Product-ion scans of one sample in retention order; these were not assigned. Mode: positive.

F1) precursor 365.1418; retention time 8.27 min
169.1588 = 999
170.1869 = 957
319.2860 = 957
125.1348 = 916
243.0955 = 790
291.1896 = 790
363.1638 = 790

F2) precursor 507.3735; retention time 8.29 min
173.1546 = 999
115.1106 = 749
107.9712 = 568
232.1991 = 522
465.3972 = 522
466.1309 = 500
231.1897 = 477
233.1767 = 477
339.2996 = 477
230.1527 = 454
245.2296 = 454
485.8483 = 454
505.3547 = 454
117.0918 = 431
174.1463 = 431
175.1346 = 431
276.1726 = 431
337.3103 = 431

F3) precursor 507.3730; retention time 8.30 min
507.3661 = 999
231.1951 = 95
173.1555 = 80
219.2107 = 75
450.3170 = 54
115.1107 = 51
117.0887 = 51
424.3263 = 51
265.1700 = 49
97.1018 = 47
366.7428 = 47
187.1611 = 43
191.1064 = 43
135.1118 = 41
171.1480 = 41
408.3921 = 41
118.0934 = 39
174.1600 = 39

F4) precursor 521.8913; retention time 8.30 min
521.8837 = 999
510.8929 = 618
519.9072 = 552
511.3945 = 513
173.1569 = 421
513.3705 = 375
519.4084 = 286
513.8749 = 270
231.1956 = 260
269.7186 = 227
511.8967 = 214
115.1124 = 168
243.1763 = 161
514.8879 = 155
298.7427 = 138
514.3740 = 135
174.1544 = 122
272.7243 = 122

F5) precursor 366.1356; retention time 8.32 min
366.1375 = 999
105.0311 = 247
283.2481 = 237
325.0814 = 208
132.0100 = 198
198.0503 = 198
141.1067 = 188

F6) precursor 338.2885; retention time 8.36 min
134.0984 = 999
117.0672 = 461
210.1291 = 442
319.2186 = 442
299.0587 = 384

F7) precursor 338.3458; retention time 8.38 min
338.3421 = 999
113.0559 = 348
177.1638 = 348
197.1868 = 319
321.3131 = 319
111.1216 = 304
137.1312 = 304
156.1389 = 275
336.7810 = 275

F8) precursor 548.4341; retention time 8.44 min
548.4285 = 999
539.9133 = 833
540.4160 = 643
173.1538 = 280
115.1125 = 273
542.3895 = 240
231.1991 = 200
543.4017 = 183
541.4213 = 170
270.2252 = 156
233.1754 = 143
357.2913 = 140
117.0897 = 123
538.4277 = 120
540.9252 = 120
299.7368 = 117
542.8927 = 103
545.4651 = 100

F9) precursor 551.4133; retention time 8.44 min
551.4058 = 999
540.4136 = 938
548.4236 = 843
548.9255 = 661
539.9151 = 647
549.4279 = 469
173.1539 = 396
542.3870 = 313
540.9193 = 258
289.2375 = 247
543.4055 = 244
542.8975 = 222
269.7198 = 211
541.4185 = 207
214.1524 = 160
327.7604 = 156
232.1964 = 153
117.0907 = 145

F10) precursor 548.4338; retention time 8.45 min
539.9131 = 999
548.4281 = 884
540.4159 = 486
115.1113 = 249
542.3905 = 233
173.1526 = 169
540.9208 = 120
542.8951 = 120
269.7217 = 101
117.0915 = 91
231.1961 = 88
233.1785 = 69
243.1789 = 65
289.2329 = 64
174.1531 = 57
298.7414 = 57
175.1377 = 53
241.1987 = 51

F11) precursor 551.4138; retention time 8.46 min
551.4062 = 999
548.4271 = 537
549.4269 = 406
539.9118 = 397
542.3919 = 388
540.4153 = 380
173.1534 = 359
548.9293 = 352
542.8931 = 285
540.9150 = 189
115.1095 = 155
243.1769 = 146
327.7629 = 115
231.1933 = 97
233.1718 = 97
289.2415 = 96
543.3853 = 96
214.1548 = 92

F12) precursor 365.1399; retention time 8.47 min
365.1350 = 999
327.1891 = 47
363.1384 = 47
127.1131 = 43
107.0703 = 41
123.1148 = 41
291.1999 = 41
243.0904 = 37

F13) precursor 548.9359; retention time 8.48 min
539.9125 = 999
540.4125 = 933
542.3896 = 494
173.1535 = 414
269.7176 = 256
540.9158 = 210
542.8948 = 205
543.3910 = 195
115.1108 = 189
231.1942 = 177
298.7369 = 161
214.1557 = 145
233.1756 = 124
185.1358 = 112
547.4175 = 110
117.0904 = 107
327.7637 = 105
175.1344 = 100

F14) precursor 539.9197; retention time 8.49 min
520.5087 = 999
173.1540 = 779
264.2691 = 696
521.5092 = 553
269.7178 = 481
231.1941 = 395
272.1997 = 372
298.7374 = 312
233.1790 = 246
265.2705 = 243
214.1536 = 232
299.2412 = 223
405.3166 = 155
175.1337 = 149
347.2833 = 149
243.1772 = 143
301.2142 = 140
537.3823 = 129

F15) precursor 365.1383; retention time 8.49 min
365.1358 = 999
314.2722 = 38
347.1894 = 34
299.9293 = 31
168.9805 = 30
243.0919 = 28
363.2908 = 28

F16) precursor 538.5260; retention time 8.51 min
264.2680 = 999
520.5081 = 978
521.5142 = 461
265.2720 = 312
502.4991 = 280
173.1527 = 253
522.5123 = 210
175.1335 = 202
115.1114 = 168
231.1929 = 163
233.1744 = 146
282.2755 = 139
117.0924 = 109
503.4925 = 101
496.4849 = 96
290.2474 = 91
214.1513 = 77
415.2185 = 72

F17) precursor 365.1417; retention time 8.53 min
365.1364 = 999
114.1282 = 37
179.0903 = 37
135.1234 = 33
205.0472 = 33
243.0971 = 33

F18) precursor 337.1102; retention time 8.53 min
167.1377 = 999
335.2312 = 946

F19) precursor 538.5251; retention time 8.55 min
520.5084 = 999
264.2683 = 828
521.5104 = 350
265.2691 = 239
502.5003 = 132
522.5123 = 72
173.1519 = 65
282.2800 = 59
252.2714 = 56
503.4912 = 54
535.3958 = 53
490.4931 = 51
256.2608 = 45
504.4969 = 39
123.1193 = 36
203.1782 = 35
283.1010 = 35
105.0699 = 33

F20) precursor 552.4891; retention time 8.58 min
535.4563 = 999
552.4839 = 399
536.4576 = 281
133.0890 = 196
550.6262 = 155
177.1118 = 117
227.2005 = 108
341.3408 = 108
308.2938 = 91
537.4604 = 88
550.4094 = 88
95.0886 = 82
298.3402 = 82
283.1727 = 79
296.3033 = 79
549.4454 = 79
115.1115 = 70
465.3759 = 70

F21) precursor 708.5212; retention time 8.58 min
383.1427 = 999
663.4552 = 946
439.2037 = 756
495.2622 = 670
327.0805 = 539
664.4533 = 531
440.2071 = 288
328.0835 = 251
384.1401 = 247
365.1312 = 191
251.0407 = 180
607.3832 = 168
496.2730 = 157
704.5872 = 116
665.4564 = 105
705.5208 = 105
638.3621 = 101
564.4675 = 94

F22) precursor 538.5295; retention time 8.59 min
264.2679 = 999
520.5079 = 727
521.5123 = 411
265.2728 = 269
490.4995 = 180
502.4965 = 165
503.5135 = 98
522.5092 = 87
236.2399 = 84
282.2801 = 84
121.0631 = 78
93.0697 = 75
95.0828 = 72
174.1417 = 72
368.7253 = 72
536.4744 = 72
96.0838 = 67
257.2465 = 67

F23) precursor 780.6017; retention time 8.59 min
780.5959 = 999
173.1527 = 242
184.0732 = 212
117.0900 = 185
778.5563 = 175
115.1112 = 165
778.6716 = 161
175.1347 = 135
603.4056 = 128
231.2006 = 124
337.1082 = 114
116.0800 = 111
561.3920 = 87
291.2305 = 81
776.5533 = 81
771.2990 = 77
777.3292 = 77
777.5527 = 77

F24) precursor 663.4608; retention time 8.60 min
663.4515 = 999
327.0784 = 364
383.1404 = 260
607.3945 = 255
439.2062 = 249
608.3923 = 241
577.4422 = 150
495.2719 = 115
328.0769 = 96
551.3141 = 93
384.1426 = 88
661.4421 = 85
552.3311 = 82
661.5415 = 74
163.1368 = 66
321.2430 = 66
496.3784 = 66
446.3304 = 63

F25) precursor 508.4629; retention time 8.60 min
491.4291 = 999
133.0858 = 404
239.1498 = 217
492.4328 = 202
508.4648 = 133
358.3315 = 99
227.1255 = 95
177.1121 = 92
385.3762 = 92
161.1293 = 84
253.3012 = 80
340.8065 = 80
475.3879 = 80
330.8024 = 76
505.4064 = 76
154.1702 = 72
181.1662 = 72
187.1583 = 72

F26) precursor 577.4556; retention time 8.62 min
568.9330 = 999
569.4357 = 800
173.1536 = 364
571.4055 = 364
269.7176 = 326
569.9374 = 287
233.1802 = 259
117.0907 = 199
570.4344 = 188
232.1990 = 182
298.7361 = 182
445.3168 = 160
231.1943 = 155
241.1974 = 155
272.2053 = 155
567.2383 = 155
258.2516 = 149
185.1292 = 144

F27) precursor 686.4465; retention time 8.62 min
686.4440 = 999
617.5230 = 223
665.4518 = 165
383.1413 = 138
666.4592 = 138
361.2728 = 133
143.1046 = 128
498.2756 = 122
183.1086 = 117
291.2132 = 117
589.4219 = 117
684.6246 = 117
163.1494 = 112
219.2046 = 112
440.2063 = 112
595.4951 = 112
411.3541 = 106
611.4064 = 101

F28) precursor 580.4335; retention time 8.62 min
580.4290 = 999
577.9467 = 644
578.4518 = 601
577.4461 = 585
569.4312 = 363
571.4124 = 275
568.9297 = 272
173.1532 = 247
115.1118 = 233
569.9408 = 179
571.9073 = 150
117.0919 = 133
572.4086 = 111
570.4456 = 108
231.1963 = 105
330.2428 = 99
371.2404 = 94
387.2904 = 91

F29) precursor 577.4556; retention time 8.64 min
577.4473 = 999
568.9353 = 430
569.4361 = 267
173.1519 = 146
117.0914 = 119
571.9136 = 114
569.9320 = 113
570.4417 = 83
269.7213 = 66
270.2197 = 63
231.1992 = 61
115.1115 = 58
327.7632 = 57
571.4116 = 57
298.7440 = 45
356.7816 = 41
572.4133 = 35
214.1548 = 31

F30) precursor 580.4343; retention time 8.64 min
580.4263 = 999
577.9493 = 731
577.4476 = 623
578.4469 = 365
569.4330 = 302
571.4115 = 283
173.1542 = 276
568.9329 = 253
569.9344 = 223
571.9116 = 171
117.0915 = 139
298.7382 = 120
243.1732 = 113
233.1749 = 97
272.1966 = 91
115.1130 = 88
570.4427 = 84
283.2276 = 82

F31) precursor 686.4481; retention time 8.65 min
686.4388 = 999
665.4628 = 170
617.5111 = 127
313.2646 = 108
385.1362 = 102
440.2046 = 99
609.3991 = 93
666.4557 = 90
386.1474 = 84
384.1523 = 80
174.1231 = 77
650.4839 = 71
230.1434 = 68
113.0558 = 65
227.1282 = 65
442.8798 = 65
618.4990 = 65
683.5309 = 65

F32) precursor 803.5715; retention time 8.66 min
141.1131 = 999
495.2699 = 292
733.5016 = 256
734.5057 = 162
551.3374 = 159
439.2056 = 137
496.2708 = 123
113.0855 = 115
98.0749 = 112
800.6935 = 108
637.4832 = 105
440.2048 = 101
728.4722 = 101
383.1296 = 87
219.1546 = 83
163.1266 = 79
235.9037 = 79
125.0970 = 76

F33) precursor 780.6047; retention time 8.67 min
184.0726 = 999
175.1316 = 626
115.1117 = 618
116.0811 = 590
173.1512 = 581
778.5233 = 490
231.1963 = 436
637.4839 = 400
772.5825 = 345
233.1786 = 336
117.0914 = 318
291.2234 = 291
777.5444 = 273
774.0905 = 254
195.0012 = 236
369.2558 = 236
539.8994 = 236
234.1876 = 227

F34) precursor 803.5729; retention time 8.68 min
141.1143 = 999
112.0871 = 354
733.5111 = 257
495.2623 = 181
734.5140 = 160
496.2656 = 110
440.2263 = 81
322.2023 = 73
637.4924 = 73
800.5643 = 73
663.4450 = 71
597.4038 = 68
638.4797 = 68
202.1395 = 66
173.1461 = 63
319.1903 = 63
397.2203 = 63
107.0827 = 58

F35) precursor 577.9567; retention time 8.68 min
577.9501 = 999
568.9359 = 663
569.4361 = 468
173.1532 = 348
569.9374 = 239
571.4115 = 231
231.1975 = 205
115.1120 = 154
298.7378 = 150
117.0919 = 123
269.7161 = 105
243.1777 = 77
233.1733 = 68
357.2783 = 63
289.2384 = 62
571.9089 = 61
241.2015 = 60
301.2140 = 59

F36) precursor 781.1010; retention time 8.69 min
781.0965 = 999
173.1534 = 178
116.0815 = 153
115.1138 = 109
778.5317 = 73
184.0737 = 60
175.1339 = 57
779.5365 = 52
150.1069 = 49
231.1951 = 49
637.4854 = 47
386.7966 = 44
185.0780 = 42
315.1962 = 41
100.1102 = 39
117.0931 = 39
118.0883 = 39
193.1540 = 39

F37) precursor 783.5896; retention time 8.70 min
781.0950 = 999
780.5943 = 504
781.5994 = 502
184.0713 = 200
173.1526 = 165
231.1952 = 150
772.0722 = 143
115.1108 = 123
233.1771 = 110
116.0834 = 101
175.1363 = 88
545.3788 = 81
117.1404 = 77
371.2351 = 77
547.4422 = 75
775.5604 = 75
255.2373 = 68
366.1351 = 66

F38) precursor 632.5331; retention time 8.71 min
337.2724 = 999
615.5010 = 547
335.2580 = 528
597.4878 = 429
338.2742 = 230
261.2199 = 205
339.2827 = 138
135.1165 = 128
616.5024 = 128
175.1427 = 112
262.2242 = 112
109.1007 = 109
336.2607 = 106
264.2449 = 102
283.2560 = 96
629.4743 = 96
131.0866 = 90
95.0838 = 83

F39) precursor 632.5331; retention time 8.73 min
335.2580 = 999
337.2762 = 731
615.4965 = 486
597.4861 = 411
283.2605 = 287
338.2754 = 234
616.5038 = 234
261.2185 = 230
336.2608 = 215
339.2866 = 132
263.2431 = 128
133.0997 = 124
599.5012 = 113
595.4767 = 98
173.1545 = 94
317.2506 = 94
342.9058 = 94
323.2849 = 90

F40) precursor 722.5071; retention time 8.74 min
685.4360 = 999
686.4365 = 213
663.4438 = 170
637.4828 = 144
439.2070 = 114
722.5152 = 93
638.4883 = 86
703.4503 = 69
720.6360 = 60
159.1144 = 54
283.2585 = 54
141.1187 = 52
408.7943 = 50
144.0577 = 47
225.0361 = 47
496.2858 = 47
664.4511 = 47
508.2581 = 45

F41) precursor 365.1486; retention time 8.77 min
363.1349 = 999
225.0689 = 916
114.1324 = 875
105.0699 = 833
349.2820 = 833
236.1300 = 791
243.1075 = 791
263.2376 = 791

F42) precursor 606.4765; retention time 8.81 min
606.4684 = 999
597.9543 = 145
600.4332 = 109
598.9512 = 108
598.4586 = 103
115.1119 = 79
601.4412 = 62
603.3891 = 56
603.5142 = 56
600.9387 = 55
117.0944 = 53
298.7404 = 53
173.1543 = 47
604.5155 = 46
514.3672 = 43
299.2204 = 42
231.1929 = 40
603.4798 = 39

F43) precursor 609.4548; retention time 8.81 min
609.4470 = 999
606.4666 = 846
606.9696 = 584
607.4737 = 339
597.9573 = 251
173.1550 = 249
115.1141 = 160
598.4567 = 122
598.9613 = 105
600.4385 = 96
601.4366 = 96
175.1339 = 94
117.0918 = 90
599.4586 = 90
387.2860 = 81
283.2617 = 79
577.5245 = 76
174.1566 = 74

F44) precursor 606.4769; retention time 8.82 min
606.4695 = 999
597.9570 = 205
598.4565 = 144
173.1534 = 117
598.9608 = 96
600.4292 = 60
231.1954 = 44
115.1110 = 42
269.7169 = 42
603.4825 = 40
117.0907 = 39
599.4492 = 30
604.4872 = 27
233.1733 = 24
283.2653 = 23
270.2224 = 21
298.7416 = 21
175.1311 = 19

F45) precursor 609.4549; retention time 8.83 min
606.4682 = 999
609.4474 = 902
606.9693 = 751
607.4706 = 431
598.4538 = 299
173.1546 = 239
115.1133 = 228
597.9545 = 172
600.4282 = 131
600.9365 = 128
117.0909 = 120
423.3602 = 107
598.9602 = 105
270.2216 = 96
283.2619 = 93
233.1737 = 92
231.1947 = 83
175.1322 = 79

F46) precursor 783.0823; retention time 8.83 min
781.0952 = 999
780.5932 = 821
365.1371 = 214
115.1106 = 136
184.0741 = 113
366.1405 = 111
773.5827 = 100
289.2354 = 98
780.6924 = 88
214.1544 = 75
775.5690 = 75
173.1529 = 72
772.0909 = 70
231.1928 = 67
115.0742 = 64
137.1112 = 64
185.1320 = 64
247.1998 = 62

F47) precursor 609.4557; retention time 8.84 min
606.9713 = 999
609.4488 = 910
606.4676 = 786
607.4702 = 429
598.4556 = 313
173.1530 = 273
597.9567 = 268
600.4276 = 167
598.9562 = 115
600.9382 = 80
117.0894 = 66
115.1133 = 65
356.7845 = 64
298.7420 = 60
233.1784 = 55
174.1580 = 50
601.4390 = 50
214.1533 = 48

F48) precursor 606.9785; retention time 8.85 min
597.9550 = 999
598.4548 = 558
173.1531 = 467
598.9542 = 312
115.1119 = 211
117.0906 = 200
600.4330 = 177
231.1947 = 132
298.7368 = 130
269.7180 = 125
599.4622 = 124
600.9355 = 124
327.7599 = 110
270.2173 = 104
601.4357 = 95
301.2137 = 88
233.1764 = 81
175.1351 = 76

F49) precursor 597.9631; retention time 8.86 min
597.9572 = 999
173.1538 = 462
269.7220 = 324
115.1128 = 277
231.1956 = 270
233.1746 = 180
298.7409 = 168
174.1552 = 153
175.1339 = 139
243.1743 = 138
117.0911 = 136
299.2393 = 133
214.1543 = 116
272.1948 = 112
356.7821 = 94
185.1348 = 87
301.2164 = 82
365.2905 = 82

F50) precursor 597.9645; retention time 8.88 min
173.1547 = 999
269.7184 = 814
115.1120 = 621
231.1972 = 460
327.7595 = 429
117.0909 = 389
289.2354 = 346
243.1803 = 240
356.7835 = 236
299.2389 = 232
214.1525 = 228
301.2205 = 228
272.1949 = 208
233.1789 = 205
270.2230 = 201
270.7165 = 173
298.7415 = 169
328.2614 = 161

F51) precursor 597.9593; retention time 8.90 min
597.9539 = 999
173.1532 = 526
233.1744 = 438
231.1968 = 243
269.7213 = 243
270.2200 = 229
115.1099 = 218
298.7379 = 194
117.0910 = 173
347.2822 = 159
174.1555 = 154
299.2383 = 136
439.3730 = 124
116.1187 = 117
241.1986 = 117
243.1730 = 117
261.2037 = 103
272.1979 = 103

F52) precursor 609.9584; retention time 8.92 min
606.9703 = 999
598.4522 = 641
607.4702 = 575
606.4697 = 528
173.1534 = 386
600.4368 = 323
607.9746 = 298
598.9593 = 252
597.9496 = 203
600.9348 = 189
269.7163 = 178
115.1105 = 167
369.2559 = 140
117.0917 = 134
608.0703 = 120
608.4351 = 120
243.1768 = 118
233.1690 = 110

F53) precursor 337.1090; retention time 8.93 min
337.1048 = 999
335.1768 = 46
268.3097 = 38
133.0812 = 33
257.9355 = 33
334.3227 = 33
115.9620 = 31
195.1762 = 31
335.2266 = 30

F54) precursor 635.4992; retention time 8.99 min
339.2916 = 999
627.4803 = 962
603.5295 = 467
310.2838 = 364
628.4843 = 336
633.4600 = 327
632.4479 = 308
633.5119 = 308
173.1517 = 289
283.2668 = 289
626.9750 = 280
633.5873 = 280
627.9750 = 252
231.1952 = 243
115.1124 = 234
159.1344 = 234
387.2661 = 234
601.4379 = 234

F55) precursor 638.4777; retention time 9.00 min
635.4905 = 999
638.4684 = 961
635.9921 = 740
339.2875 = 496
636.4902 = 475
627.4760 = 245
115.1129 = 210
626.9791 = 172
603.5229 = 145
265.2567 = 121
487.3178 = 117
291.2204 = 110
424.3306 = 93
117.0895 = 90
385.7965 = 90
629.4608 = 86
239.0996 = 83
299.2343 = 83

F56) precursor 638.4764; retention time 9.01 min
635.4891 = 999
638.4698 = 864
635.9907 = 840
636.4992 = 551
626.9747 = 422
627.4785 = 257
339.2889 = 244
117.0911 = 194
603.5354 = 144
233.1725 = 131
629.4525 = 124
173.1530 = 113
630.4633 = 100
413.3135 = 96
340.2948 = 91
347.2778 = 91
231.1987 = 87
622.5634 = 87

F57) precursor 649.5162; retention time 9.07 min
646.4595 = 999
337.1043 = 698
640.9925 = 443
637.4385 = 434
646.6115 = 377
647.4712 = 368
353.2654 = 330
645.9489 = 330
647.6230 = 283
337.2778 = 255
117.0940 = 245
492.4399 = 245
637.4887 = 245
299.2446 = 236
313.7263 = 236
309.2071 = 226
173.1514 = 217
135.1165 = 198

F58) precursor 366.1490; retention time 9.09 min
243.1053 = 999
151.0950 = 892
141.1611 = 820
319.2856 = 820
286.2003 = 714
142.9739 = 678
326.1649 = 678
326.2008 = 678

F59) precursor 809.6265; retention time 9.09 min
231.1920 = 999
227.1224 = 725
283.2616 = 607
184.0758 = 588
806.9393 = 568
173.1534 = 548
126.0685 = 529
298.7527 = 509
479.3668 = 509
806.6678 = 509
115.1123 = 470
568.9114 = 470
778.6208 = 451
99.0866 = 431
131.1047 = 431
174.9401 = 431
227.2025 = 431
291.2148 = 431

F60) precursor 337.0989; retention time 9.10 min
319.2721 = 999
273.0659 = 879
334.2503 = 799
335.0978 = 759
335.1793 = 520

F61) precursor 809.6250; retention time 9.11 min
809.6153 = 999
173.1576 = 400
185.1376 = 185
227.1995 = 148
283.2661 = 148
231.1938 = 143
269.7121 = 131
415.3564 = 122
644.5325 = 114
501.7216 = 110
118.1021 = 105
609.0891 = 105
232.1988 = 101
736.4203 = 101
174.1601 = 97
284.2632 = 97
423.3441 = 97
806.6483 = 97

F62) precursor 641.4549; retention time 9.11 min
637.9705 = 999
173.1530 = 968
243.1755 = 916
638.4641 = 735
272.1955 = 637
214.1560 = 559
185.1355 = 440
638.9644 = 435
233.1739 = 352
272.7004 = 352
231.1986 = 306
639.4696 = 290
301.2182 = 269
311.2183 = 254
117.0894 = 217
629.9545 = 217
369.2587 = 212
115.1118 = 202

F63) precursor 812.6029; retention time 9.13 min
810.1148 = 999
809.6115 = 819
812.5994 = 749
810.6184 = 594
231.1986 = 228
173.1557 = 142
176.1387 = 123
283.2625 = 123
175.1350 = 120
233.1748 = 114
117.0866 = 107
810.5416 = 107
801.1129 = 101
810.7220 = 101
115.1111 = 89
809.5251 = 89
157.1069 = 82
804.5754 = 82

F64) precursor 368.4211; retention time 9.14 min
368.4247 = 999
366.1407 = 145
324.3282 = 23
220.0503 = 21
141.1091 = 18
366.4164 = 18
366.4532 = 18

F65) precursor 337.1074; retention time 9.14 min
337.1039 = 999
107.9691 = 56
151.0925 = 46
333.2221 = 46
219.2164 = 44
119.0806 = 42
286.1565 = 42
123.9434 = 40
273.1445 = 40
335.1800 = 27

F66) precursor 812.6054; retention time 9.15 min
809.6118 = 999
810.1133 = 921
812.5948 = 723
810.6171 = 717
117.0913 = 225
115.1115 = 204
173.1556 = 192
283.2609 = 192
175.1320 = 120
284.2609 = 117
808.6842 = 114
231.1954 = 111
289.2410 = 96
187.1528 = 87
269.7282 = 87
643.5179 = 84
129.9848 = 81
301.2113 = 81

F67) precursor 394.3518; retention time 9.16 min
394.3460 = 999
134.0972 = 172
322.2578 = 55
195.1238 = 45
251.1595 = 44
135.0998 = 42
323.2776 = 34
106.0626 = 30
313.2792 = 29
377.3192 = 29
179.0851 = 28
133.0805 = 27
251.2362 = 27
385.1953 = 27
151.1000 = 25
196.1237 = 25
337.1061 = 25
378.3352 = 25

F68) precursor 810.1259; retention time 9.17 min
810.1165 = 999
174.1570 = 164
117.0908 = 162
173.1530 = 135
231.1961 = 112
115.1093 = 106
283.2625 = 104
561.4546 = 85
429.2862 = 66
331.2548 = 60
808.0303 = 58
155.1345 = 54
643.5278 = 54
175.1326 = 52
184.0733 = 52
701.2950 = 52
369.2649 = 50
770.8962 = 48

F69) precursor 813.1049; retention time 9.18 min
810.1154 = 999
809.6170 = 707
810.6179 = 644
813.0991 = 478
811.1203 = 420
231.1920 = 162
811.5994 = 140
233.1770 = 128
173.1559 = 111
115.1128 = 106
809.7103 = 104
810.4127 = 99
801.0974 = 84
809.5131 = 82
283.2620 = 80
505.3250 = 77
601.4395 = 72
117.0909 = 55

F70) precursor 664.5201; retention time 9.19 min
655.9970 = 999
656.4969 = 889
233.1741 = 579
657.0049 = 500
661.8461 = 390
661.4675 = 370
173.1537 = 360
658.4769 = 360
231.1901 = 350
269.7192 = 350
115.0773 = 260
175.1292 = 260
233.2211 = 260
270.7249 = 260
328.2506 = 260
328.2758 = 260
330.2420 = 260
365.7723 = 260

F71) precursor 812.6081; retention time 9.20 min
810.1145 = 999
809.6105 = 688
810.6189 = 559
173.1540 = 193
115.1120 = 106
117.0905 = 81
231.1958 = 70
232.1975 = 68
801.0994 = 66
561.4556 = 63
233.1751 = 61
243.9378 = 57
284.2646 = 55
311.2146 = 52
809.9377 = 52
810.7009 = 50
659.4698 = 48
465.3669 = 47

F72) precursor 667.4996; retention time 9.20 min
664.5077 = 999
665.0086 = 838
665.5143 = 421
173.1535 = 238
655.9968 = 178
115.1113 = 169
233.1767 = 164
656.4984 = 113
656.9909 = 94
231.2015 = 89
236.1450 = 70
298.7458 = 67
317.2395 = 67
255.2286 = 63
109.1021 = 60
241.2005 = 60
410.3790 = 60
547.7859 = 60

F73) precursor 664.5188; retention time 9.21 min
664.5112 = 999
656.5021 = 109
173.1522 = 93
655.9990 = 89
115.1120 = 65
656.9998 = 59
661.5002 = 56
175.1317 = 40
233.1747 = 40
464.3745 = 39
197.1170 = 34
298.7391 = 34
662.8480 = 34
117.0909 = 33
662.5304 = 32
231.1935 = 28
658.9763 = 28
661.4625 = 28

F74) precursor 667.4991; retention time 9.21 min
664.5098 = 999
665.0117 = 667
665.5142 = 383
656.5031 = 214
173.1555 = 130
115.1112 = 119
117.0917 = 113
655.9971 = 95
233.1714 = 78
656.9987 = 67
658.4772 = 63
214.1526 = 56
269.7173 = 49
231.1982 = 46
463.3592 = 45
658.9855 = 45
160.1390 = 43
241.2006 = 43

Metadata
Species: Homo sapiens
Instrument: maXis
Run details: material: skin swab
Dataset: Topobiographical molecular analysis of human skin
